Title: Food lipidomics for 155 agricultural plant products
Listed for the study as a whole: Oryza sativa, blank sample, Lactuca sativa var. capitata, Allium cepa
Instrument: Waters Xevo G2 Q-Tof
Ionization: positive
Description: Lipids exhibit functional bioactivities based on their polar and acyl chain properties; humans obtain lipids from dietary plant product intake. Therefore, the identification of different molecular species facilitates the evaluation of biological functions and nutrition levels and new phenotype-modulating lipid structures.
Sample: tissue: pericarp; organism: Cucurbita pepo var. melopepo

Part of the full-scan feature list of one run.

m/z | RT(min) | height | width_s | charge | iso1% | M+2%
689.500 | 11.94 | 4.8e2 | 3 | - | - | -
712.479 | 11.94 | 3.3e2 | 3 | - | - | -
156.114 | 11.94 | 2.5e2 | 3 | - | - | -
234.062 | 11.94 | 3.0e2 | 2 | - | - | -
392.282 | 11.95 | 5.3e2 | 2 | - | - | -
714.500 | 11.95 | 3.5e2 | 3 | - | - | -
504.317 | 11.95 | 3.9e2 | 2 | - | - | -
715.500 | 11.96 | 3.1e2 | 2 | - | - | -
688.484 | 11.97 | 7.6e2 | 3 | 1 | 57 | -
147.932 | 11.97 | 1.3e3 | 6 | - | - | -
279.157 | 11.97 | 5.4e2 | 5 | - | - | -
1016.885 | 11.97 | 2.9e2 | 1 | - | - | -
690.500 | 11.98 | 6.1e2 | 5 | - | - | -
712.491 | 11.98 | 5.5e2 | 2 | 1 | 38 | -
207.160 | 11.98 | 2.8e2 | 5 | - | - | -
171.148 | 11.98 | 4.4e2 | 2 | - | - | -
427.376 | 11.98 | 3.7e2 | 3 | - | - | -
715.416 | 11.98 | 4.7e2 | 1 | - | - | -
1063.007 | 11.98 | 2.5e2 | 3 | - | - | -
1017.858 | 11.99 | 2.8e2 | 3 | - | - | -
338.343 | 12.00 | 3.3e2 | 2 | - | - | -
688.496 | 12.00 | 8.4e2 | 4 | - | - | -
689.485 | 12.00 | 4.8e2 | 2 | - | - | -
209.082 | 12.00 | 2.7e2 | 4 | - | - | -
167.026 | 12.01 | 4.8e2 | 2 | - | - | -
129.103 | 12.01 | 3.8e2 | 4 | - | - | -
1064.006 | 12.01 | 2.7e2 | 1 | - | - | -
149.022 | 12.01 | 7.1e2 | 4 | - | - | -
158.157 | 12.01 | 3.4e2 | 2 | - | - | -
188.958 | 12.02 | 1.1e3 | 8 | - | - | -
761.635 | 12.02 | 4.8e2 | 1 | - | - | -
671.450 | 12.02 | 4.5e2 | 2 | - | - | -
712.505 | 12.02 | 3.6e2 | 2 | - | - | -
251.125 | 12.02 | 3.4e2 | 3 | - | - | -
167.033 | 12.02 | 3.4e2 | 2 | - | - | -
338.335 | 12.02 | 2.9e2 | 2 | - | - | -
711.479 | 12.02 | 4.6e2 | 2 | - | - | -
689.503 | 12.02 | 3.5e2 | 4 | - | - | -
695.466 | 12.02 | 2.8e2 | 2 | - | - | -
710.471 | 12.03 | 5.1e2 | 2 | - | - | -
